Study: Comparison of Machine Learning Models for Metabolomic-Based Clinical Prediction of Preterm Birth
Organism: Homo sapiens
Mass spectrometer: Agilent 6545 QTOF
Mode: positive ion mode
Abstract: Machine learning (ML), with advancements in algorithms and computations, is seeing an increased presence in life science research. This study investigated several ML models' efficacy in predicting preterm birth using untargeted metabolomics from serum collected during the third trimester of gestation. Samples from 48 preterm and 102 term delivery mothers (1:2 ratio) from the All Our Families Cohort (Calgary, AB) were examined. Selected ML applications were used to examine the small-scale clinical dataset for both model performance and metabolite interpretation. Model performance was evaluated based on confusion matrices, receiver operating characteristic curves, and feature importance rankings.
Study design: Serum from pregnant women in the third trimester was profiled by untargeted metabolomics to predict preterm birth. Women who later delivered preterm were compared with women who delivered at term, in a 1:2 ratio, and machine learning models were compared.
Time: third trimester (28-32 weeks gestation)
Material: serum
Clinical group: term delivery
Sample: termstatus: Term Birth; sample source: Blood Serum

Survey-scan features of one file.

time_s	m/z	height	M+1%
351	247.085	2.2e3	-
351	202.112	1.6e3	29
351	218.086	1.5e3	23
351	507.276	1.5e3	-
351	136.056	1.5e3	-
351	212.097	1.4e3	-
351	337.092	9.6e2	-
351	172.027	4.4e3	7
351	191.128	2.2e3	-
352	237.109	2.9e3	-
352	203.066	4.1e3	14
352	295.114	1.5e3	-
352	289.147	8.8e2	-
352	251.124	1.9e3	20
352	351.134	1.6e3	22
352	194.088	1.5e3	-
352	141.091	1.1e3	-
353	581.349	4.8e3	22
353	241.140	1.5e3	-
353	375.234	7.3e3	16
353	367.134	1.1e3	-
354	283.151	1.9e3	17
354	179.599	1.9e3	31
354	84.538	1.0e3	-
354	259.151	3.6e3	13
354	338.185	1.4e3	-
354	268.180	9.7e2	-
355	214.075	1.3e3	-
355	363.272	2.7e3	19
355	105.051	2.4e3	-
356	299.145	1.4e3	-
356	229.141	4.1e3	10
356	355.125	1.7e3	-
356	161.096	9.4e2	-
356	551.301	1.2e3	24
356	222.146	1.1e3	-
356	374.214	1.1e3	-
357	179.104	6.1e3	-
357	149.059	2.9e3	-
357	279.156	1.7e3	-
357	343.171	1.5e3	-
357	148.075	9.8e2	-
358	625.375	2.8e3	-
358	251.161	1.0e3	-
358	105.033	9.6e2	-
358	136.511	9.2e2	-
358	115.998	2.1e3	-
358	139.111	1.2e3	-
359	195.099	3.8e3	14
360	288.148	2.3e3	24
360	262.141	1.2e3	-
360	144.138	1.5e3	-
360	209.078	1.1e3	-
360	595.327	8.9e2	29
361	243.156	4.0e3	13
361	224.212	2.6e3	17
361	217.081	1.2e3	-
361	283.114	1.1e3	-
361	166.122	1.2e3	-
362	188.104	1.0e3	-
362	265.188	1.0e3	-
362	295.150	2.7e3	-
362	149.023	2.9e3	-
362	257.135	1.6e3	-
362	669.401	1.5e3	28
362	346.195	1.4e3	-
363	271.151	4.1e3	13
363	338.185	1.8e3	-
364	181.122	5.7e3	10
364	123.080	1.3e3	-
364	142.122	1.1e3	-
364	247.129	1.2e3	-
364	321.130	9.2e2	-
364	368.208	1.5e3	-
365	380.195	1.3e3	-
365	111.080	2.9e3	10
365	223.093	2.4e3	-
365	352.172	1.1e3	-
365	235.130	4.1e3	-
365	261.108	1.9e3	20
365	247.153	1.6e3	-
365	313.161	1.5e3	-
365	167.106	1.4e3	-
365	143.054	1.3e3	-
366	382.211	6.2e3	21
366	291.117	2.5e3	14
366	163.567	1.8e3	-
366	296.183	9.5e2	-
366	317.192	1.9e3	16
366	249.109	4.7e3	12
366	387.197	1.4e3	25
367	236.126	1.9e3	-
367	289.140	1.3e3	-
367	369.150	2.1e3	-
367	172.133	1.7e3	-
368	253.140	2.8e3	-
368	192.100	9.3e2	-
368	390.220	1.4e3	34
368	194.115	1.0e3	-
368	255.120	4.7e3	12
368	178.086	1.5e3	-
368	231.060	1.1e3	-
369	287.181	2.7e3	15
369	164.107	1.8e3	-
369	141.554	1.5e3	-
370	263.124	1.8e3	16
370	185.116	1.4e3	-
370	339.176	1.5e3	19
371	285.094	4.3e3	13
371	412.233	1.1e3	41
371	301.161	1.7e3	-
371	125.096	9.2e2	-
371	208.094	3.9e3	-
371	254.971	1.1e3	-
372	211.094	2.8e3	13
372	233.075	1.9e3	-
372	232.989	1.6e3	-
372	347.159	1.5e3	21
372	147.080	1.0e3	-
372	171.101	9.3e2	-
372	234.986	9.2e2	-
372	134.546	1.4e3	-
372	342.187	1.4e3	-
373	477.265	1.1e3	-
373	318.130	1.1e3	-
373	312.178	1.1e3	-
373	302.231	6.9e3	15
373	265.140	3.1e3	-
374	233.114	3.4e3	15
374	361.218	9.7e2	-
374	209.078	1.0e3	-
375	236.128	1.2e3	-
375	595.365	6.2e3	24
375	305.134	1.3e3	-
375	241.140	1.1e3	-
376	237.109	4.5e3	11
376	231.098	1.8e3	-
377	521.291	1.3e3	-
377	205.131	1.1e3	-
377	291.203	1.3e3	-
378	205.083	4.1e3	11
378	186.148	1.1e3	-
378	220.131	8.7e2	-
378	264.156	1.7e3	-
379	639.391	4.0e3	29
379	105.033	1.9e3	-
379	281.135	1.6e3	-
379	355.171	1.2e3	-
379	275.124	1.1e3	-
379	267.120	5.9e3	12
379	303.119	5.6e3	-
379	227.126	1.2e3	-
379	241.104	1.2e3	-
379	255.120	4.1e3	13
379	291.119	1.5e3	-
380	242.175	3.2e3	15
380	303.083	4.0e3	16
380	223.093	3.0e3	12
380	285.166	1.6e3	-
380	149.059	9.6e2	-
380	247.093	1.2e3	-
380	565.317	1.0e3	-
381	499.250	3.3e3	24
381	341.156	1.7e3	-
381	126.548	9.4e2	-
381	217.081	8.7e2	-
381	247.129	1.6e3	21
382	683.417	2.4e3	27
382	363.215	2.3e3	28
382	208.074	1.5e3	-
382	169.122	9.8e2	-
383	222.146	5.5e3	13
383	299.145	2.2e3	17
383	353.202	2.0e3	35
383	609.343	9.1e2	34
383	252.156	6.7e3	13
383	333.129	1.4e3	-
383	212.163	1.4e3	-
384	235.094	3.2e3	-
384	279.156	2.4e3	18
384	230.174	1.1e3	-
384	225.110	1.0e3	-
384	375.216	2.4e3	36
385	727.442	1.2e3	-
385	190.086	1.1e3	-
386	285.130	1.7e3	-
386	104.038	1.3e3	-
386	202.081	9.5e2	-
386	252.123	2.2e3	-
386	155.038	9.6e2	-
387	134.096	4.0e3	-
387	122.096	2.3e3	-
387	369.149	2.1e3	17
387	293.194	1.2e3	-
387	203.110	1.2e3	-
387	384.294	9.5e2	-
387	397.229	2.5e3	36
387	367.267	1.2e3	-
387	293.135	3.3e3	15
387	238.143	1.0e3	-
